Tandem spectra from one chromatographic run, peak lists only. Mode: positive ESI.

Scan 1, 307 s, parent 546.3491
89.0590:26
103.0778:74
117.0913:100
131.1089:31
133.0864:52
147.1039:45
161.1181:25
177.1097:42
195.1133:24
253.1633:28
461.2629:21
523.9658:19
543.3226:29
543.9980:26

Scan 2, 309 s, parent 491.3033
103.0776:20
117.0908:13
131.1099:11
161.1113:8
177.1117:11
185.1318:7
196.0915:9
227.1717:7
407.1013:7
452.1187:6
467.2970:7
488.3078:7
489.2861:14
491.3006:100

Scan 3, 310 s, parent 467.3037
103.0746:100
117.0884:81
161.1222:60
190.1462:58
191.1234:65
207.0808:58
233.0705:66
253.1533:60
281.2102:60
291.2009:60
304.0717:83
322.0129:62
398.7451:74
465.3166:99

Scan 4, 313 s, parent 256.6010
107.0841:57
135.0831:47
163.0592:38
167.0049:35
169.0541:34
200.0775:43
210.9246:39
220.1113:42
227.0803:54
234.9704:34
236.0871:58
239.0288:51
254.0991:100
255.0970:41

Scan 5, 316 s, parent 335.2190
233.0666:5
241.0769:4
247.0846:5
251.2365:6
280.2168:3
287.0969:5
307.1365:4
319.2063:7
325.1562:8
333.2277:5
335.2179:100

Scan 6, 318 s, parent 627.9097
89.0602:35
103.0777:52
117.0898:100
133.0876:29
147.1036:32
161.1173:57
165.1163:27
175.1318:27
177.1158:20
191.1262:39
197.1161:31
423.1909:18
481.2671:19
627.9095:58

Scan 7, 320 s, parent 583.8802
89.0607:24
101.0605:17
103.0761:100
117.0893:42
131.1065:28
134.0871:18
147.1032:45
175.1332:19
177.1121:17
202.1204:19
205.1412:17
297.1931:18
581.3938:17
583.8800:45

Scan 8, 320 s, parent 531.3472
89.0653:27
103.0765:100
117.0900:89
131.1045:31
133.0850:44
147.1061:44
161.1164:23
177.1134:36
178.1212:23
191.1295:41
231.1409:27
507.4960:43
529.2921:22
531.3551:29

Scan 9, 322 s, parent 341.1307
129.0545:5
136.9202:12
154.9336:4
163.0776:8
172.9426:20
173.9444:5
190.9541:26
192.9807:5
208.9591:15
223.1338:4
228.9060:5
323.1220:17
324.1366:4
341.1303:100

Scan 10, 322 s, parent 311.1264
85.0635:7
127.0381:2
142.9395:22
155.1061:3
171.0328:5
173.1146:4
177.0887:2
195.1376:3
260.9069:6
277.2066:5
311.1272:100

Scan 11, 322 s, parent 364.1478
117.0146:64
154.9360:42
172.9407:74
190.9602:34
194.9497:31
196.9691:41
214.9843:31
252.9189:35
278.1194:35
341.1278:100
344.8813:34
359.1391:90
360.1423:36
362.3246:32

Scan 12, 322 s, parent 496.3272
103.0762:87
117.0923:77
131.0741:33
133.0859:100
161.1228:79
191.1265:79
194.1363:43
209.1236:33
271.1539:42
274.1572:30
311.2017:60
329.1945:47
484.3547:33
493.2677:31

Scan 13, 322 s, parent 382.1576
190.9529:28
192.9526:26
222.0650:28
240.1040:21
263.1926:29
273.1062:25
323.1135:23
323.1374:21
341.1336:100
342.1372:31
345.1228:27
359.1450:64
364.1525:74
377.1617:47

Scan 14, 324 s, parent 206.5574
105.0331:100
106.0355:14
160.9888:8
179.0007:20
195.0450:15
197.0132:19
198.0204:6
204.0524:19

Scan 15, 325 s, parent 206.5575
105.0335:100
105.0547:4
106.0359:9
147.0653:4
160.9914:10
179.0021:6
182.9908:4
195.0483:13
195.2161:4
197.0084:13
200.9847:4
204.0584:13

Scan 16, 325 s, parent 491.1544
105.0336:12
149.0610:9
197.0117:5
334.0978:100
335.0995:12
345.0617:4
371.0783:7
389.0905:6
475.1053:8
489.2959:6

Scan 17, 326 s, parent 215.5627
105.0350:100
160.9894:25
177.0366:14
195.0493:45
197.0104:11
207.0578:26

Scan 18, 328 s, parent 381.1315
190.9576:80
239.0576:43
283.9229:49
308.8417:41
311.1187:47
321.3843:40
341.1225:38
341.1364:38
359.1516:57
360.1430:39
361.1445:31
363.1805:46
364.2664:39
381.1337:100

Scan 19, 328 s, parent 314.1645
105.0515:16
107.0886:16
119.0857:16
149.0610:100
150.0512:26
156.1835:14
167.1103:15
174.0174:15
189.1688:19
255.2358:18
256.8997:24
259.0259:16
267.1141:16
282.1121:18

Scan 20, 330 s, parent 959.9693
163.0360:19
167.1476:12
279.1635:13
390.8842:17
391.7723:13
418.8381:13
593.6354:14
632.7452:13
713.7181:11
777.8173:15
836.5001:12
956.4952:17
957.9995:22
959.9777:100

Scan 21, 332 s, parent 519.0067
133.0882:48
147.0985:37
365.6621:21
424.4883:18
433.9533:17
449.2702:20
480.4816:29
498.4848:59
507.5009:100
507.9987:31
509.9897:26
510.5030:18
517.3087:22
518.9999:26

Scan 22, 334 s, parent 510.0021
103.0752:100
117.0886:100
148.0941:66
221.0815:80
235.0982:81
241.0690:63
258.1507:72
261.0985:61
280.1854:66
305.2860:72
311.2035:67
322.8741:77
403.2405:75
435.2669:64

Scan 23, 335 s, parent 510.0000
89.0604:39
90.0628:27
94.0751:26
103.0747:42
117.0910:99
133.0881:80
147.1010:28
165.1007:41
307.1516:31
321.9380:39
348.1954:27
498.4923:72
507.4953:100
507.6726:41

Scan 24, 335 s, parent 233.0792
203.0705:14
220.9241:13
233.0792:100

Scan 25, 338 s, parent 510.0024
103.0749:70
117.0929:38
133.0841:28
147.1045:26
183.1410:20
191.1255:24
235.1522:24
409.2520:20
433.9510:20
494.9493:21
498.4885:69
498.9884:20
507.4959:100
508.0048:39

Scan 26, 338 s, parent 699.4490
93.0725:15
103.0744:100
104.0987:14
117.0905:85
133.0867:27
147.1019:47
158.0993:14
161.1184:20
191.1305:24
209.1339:14
232.1499:13
311.2032:15
527.3281:16
697.4293:19

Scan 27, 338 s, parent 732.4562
103.0780:13
133.0910:13
147.1010:8
185.0730:6
216.0836:7
485.3415:7
571.2416:6
590.2803:6
676.3450:6
729.9879:7
730.0074:8
730.4546:9
730.4905:7
732.4526:100

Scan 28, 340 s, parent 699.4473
103.0776:31
115.0741:28
117.0895:100
141.0947:45
147.1008:48
161.1202:36
201.1246:31
320.1938:23
387.2750:27
404.8160:25
458.8092:26
525.1504:22
641.2864:26
697.3903:37

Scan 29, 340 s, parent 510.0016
89.0615:38
113.0636:39
195.1027:35
209.1521:38
229.8079:41
263.1852:36
267.1924:37
301.9276:43
308.8378:35
450.7963:73
498.4953:67
498.9969:40
507.5012:100
507.9909:50

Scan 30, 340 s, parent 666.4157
103.0759:27
117.0900:14
133.0885:16
161.1196:7
175.0983:7
191.1379:6
291.7037:7
390.8108:8
491.2472:8
602.7294:7
621.3755:7
663.9393:26
664.4308:16
666.4158:100

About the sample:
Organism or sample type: Homo sapiens
MS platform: maXis
Run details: method: C18 reverse phase, ESI positive, maXis; clinical group: healthy; extract: ethanol-water 1:1; material: facial skin swab
Data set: Shiseido skin samples
